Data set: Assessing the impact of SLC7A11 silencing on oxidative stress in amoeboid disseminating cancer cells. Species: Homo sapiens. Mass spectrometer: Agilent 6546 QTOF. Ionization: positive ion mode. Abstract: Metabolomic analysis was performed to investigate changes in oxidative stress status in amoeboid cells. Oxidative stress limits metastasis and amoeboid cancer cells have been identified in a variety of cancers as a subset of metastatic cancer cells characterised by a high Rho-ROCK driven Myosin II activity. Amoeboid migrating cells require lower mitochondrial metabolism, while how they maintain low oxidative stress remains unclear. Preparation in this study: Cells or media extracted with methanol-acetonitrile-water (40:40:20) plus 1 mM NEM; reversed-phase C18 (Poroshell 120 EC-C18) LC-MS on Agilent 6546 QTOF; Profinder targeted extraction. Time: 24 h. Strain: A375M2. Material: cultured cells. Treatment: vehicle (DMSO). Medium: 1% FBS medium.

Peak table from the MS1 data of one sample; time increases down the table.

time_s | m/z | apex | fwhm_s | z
1164 | 445.310 | 6.1e3 | 21 | -
1164 | 435.196 | 5.6e3 | 6 | -
1164 | 231.136 | 5.2e3 | 8 | -
1164 | 589.249 | 5.2e3 | 6 | -
1165 | 594.312 | 1.6e4 | 9 | 1
1165 | 556.299 | 1.5e4 | 6 | 1
1165 | 572.330 | 1.3e4 | 9 | 1
1165 | 415.206 | 9.9e3 | 11 | -
1165 | 259.131 | 5.5e3 | 10 | -
1166 | 578.282 | 1.6e4 | 7 | 1
1166 | 419.201 | 7.4e3 | 9 | 1
1166 | 600.264 | 7.1e3 | 6 | -
1166 | 415.283 | 5.6e3 | 6 | -
1167 | 584.483 | 1.3e4 | 6 | 1
1167 | 564.333 | 8.7e3 | 13 | 1
1167 | 761.581 | 5.8e3 | 36 | -
1168 | 455.156 | 1.4e4 | 6 | 1
1168 | 189.126 | 1.2e4 | 7 | -
1168 | 649.317 | 5.7e3 | 6 | -
1168 | 969.553 | 5.1e3 | 5 | 1
1169 | 493.237 | 1.9e4 | 8 | 1
1169 | 249.183 | 1.7e4 | 7 | -
1169 | 389.380 | 5.5e3 | 12 | -
1170 | 495.295 | 7.0e3 | 31 | -
1170 | 1055.795 | 6.9e3 | 12 | -
1170 | 837.338 | 5.3e3 | 6 | -
1171 | 352.243 | 2.0e4 | 7 | 1
1172 | 675.333 | 9.6e3 | 7 | 1
1172 | 653.351 | 8.9e3 | 7 | 1
1172 | 318.238 | 6.1e3 | 12 | -
1172 | 697.315 | 5.6e3 | 6 | -
1174 | 419.180 | 2.0e4 | 5 | 1
1174 | 338.339 | 1.2e4 | 37 | 1
1175 | 203.105 | 2.0e4 | 8 | 1
1175 | 235.131 | 1.9e4 | 8 | 1
1175 | 277.178 | 1.7e4 | 9 | 1
1175 | 179.105 | 9.2e3 | 7 | -
1175 | 175.110 | 7.2e3 | 5 | -
1175 | 577.199 | 7.1e3 | 6 | -
1175 | 556.271 | 6.6e3 | 6 | -
1175 | 598.290 | 6.2e3 | 5 | -
1175 | 677.475 | 5.6e3 | 35 | -
1175 | 601.334 | 5.1e3 | 61 | -
1176 | 161.095 | 3.1e4 | 7 | -
1176 | 340.391 | 3.0e4 | 6 | 1
1176 | 294.204 | 2.9e4 | 7 | 1
1176 | 315.133 | 2.2e4 | 8 | 1
1176 | 435.196 | 1.3e4 | 7 | -
1176 | 575.330 | 9.7e3 | 7 | 1
1176 | 471.289 | 8.8e3 | 9 | 1
1176 | 759.567 | 8.1e3 | 29 | -
1176 | 367.148 | 6.7e3 | 10 | -
1176 | 595.238 | 6.3e3 | 7 | -
1177 | 813.561 | 1.0e4 | 10 | -
1177 | 322.235 | 6.6e3 | 8 | -
1178 | 607.239 | 2.9e4 | 6 | 1
1178 | 367.163 | 7.7e3 | 8 | -
1178 | 575.211 | 6.3e3 | 4 | -
1179 | 498.253 | 5.3e3 | 8 | -
1179 | 773.358 | 5.0e3 | 6 | -
1180 | 460.411 | 9.3e3 | 10 | -
1180 | 476.271 | 8.5e3 | 9 | 1
1180 | 454.289 | 8.4e3 | 9 | -
1180 | 801.491 | 6.9e3 | 6 | 1
1181 | 568.452 | 2.4e4 | 5 | 1
1181 | 381.143 | 1.4e4 | 8 | 1
1181 | 365.112 | 7.5e3 | 5 | -
1182 | 451.227 | 1.1e4 | 17 | 1
1182 | 558.269 | 5.9e3 | 6 | -
1182 | 571.215 | 5.8e3 | 5 | -
1184 | 701.309 | 1.6e4 | 6 | 1
1184 | 679.330 | 1.5e4 | 7 | 1
1184 | 757.466 | 9.8e3 | 7 | 1
1184 | 723.294 | 8.0e3 | 5 | 1
1185 | 479.258 | 2.1e4 | 6 | 1
1185 | 518.318 | 1.5e4 | 15 | 1
1185 | 701.313 | 1.4e4 | 6 | 1
1185 | 416.261 | 1.2e4 | 6 | 1
1185 | 365.148 | 1.1e4 | 12 | -
1185 | 611.358 | 5.5e3 | 25 | -
1185 | 452.515 | 5.3e3 | 4 | -
1186 | 437.190 | 1.9e4 | 5 | 1
1186 | 496.336 | 1.6e4 | 15 | -
1186 | 399.235 | 1.6e4 | 6 | -
1186 | 458.283 | 8.9e3 | 5 | 1
1187 | 713.440 | 1.3e4 | 7 | 1
1187 | 262.142 | 5.6e3 | 6 | -
1187 | 708.484 | 5.3e3 | 7 | 1
1188 | 395.203 | 3.4e4 | 6 | 1
1188 | 497.211 | 2.2e4 | 5 | 1
1188 | 225.110 | 1.2e4 | 5 | -
1188 | 467.224 | 1.1e4 | 6 | -
1188 | 512.282 | 9.1e3 | 5 | 1
1188 | 565.294 | 8.0e3 | 6 | 1
1188 | 955.422 | 7.7e3 | 4 | -
1188 | 530.321 | 6.9e3 | 10 | 1
1189 | 365.133 | 3.4e4 | 11 | 1
1189 | 1019.602 | 2.0e4 | 7 | 1
1189 | 526.272 | 1.5e4 | 6 | 1
1189 | 425.334 | 7.5e3 | 7 | -
1189 | 552.301 | 5.9e3 | 8 | -
1189 | 1099.558 | 5.3e3 | 5 | 1
1190 | 669.413 | 1.6e4 | 7 | -
1190 | 781.553 | 6.5e3 | 9 | -
1190 | 664.459 | 5.9e3 | 7 | 1
1191 | 519.410 | 1.5e4 | 5 | -
1191 | 293.172 | 1.1e4 | 6 | -
1191 | 480.401 | 7.7e3 | 4 | -
1192 | 593.289 | 1.6e4 | 6 | 1
1193 | 625.389 | 1.9e4 | 5 | -
1193 | 565.229 | 1.2e4 | 9 | 1
1193 | 422.232 | 9.4e3 | 6 | -
1193 | 620.433 | 6.5e3 | 7 | -
1194 | 475.227 | 3.1e4 | 6 | 1
1194 | 445.253 | 1.6e4 | 6 | -
1194 | 511.190 | 1.3e4 | 5 | -
1194 | 1051.854 | 8.7e3 | 13 | -
1195 | 529.425 | 1.3e4 | 5 | -
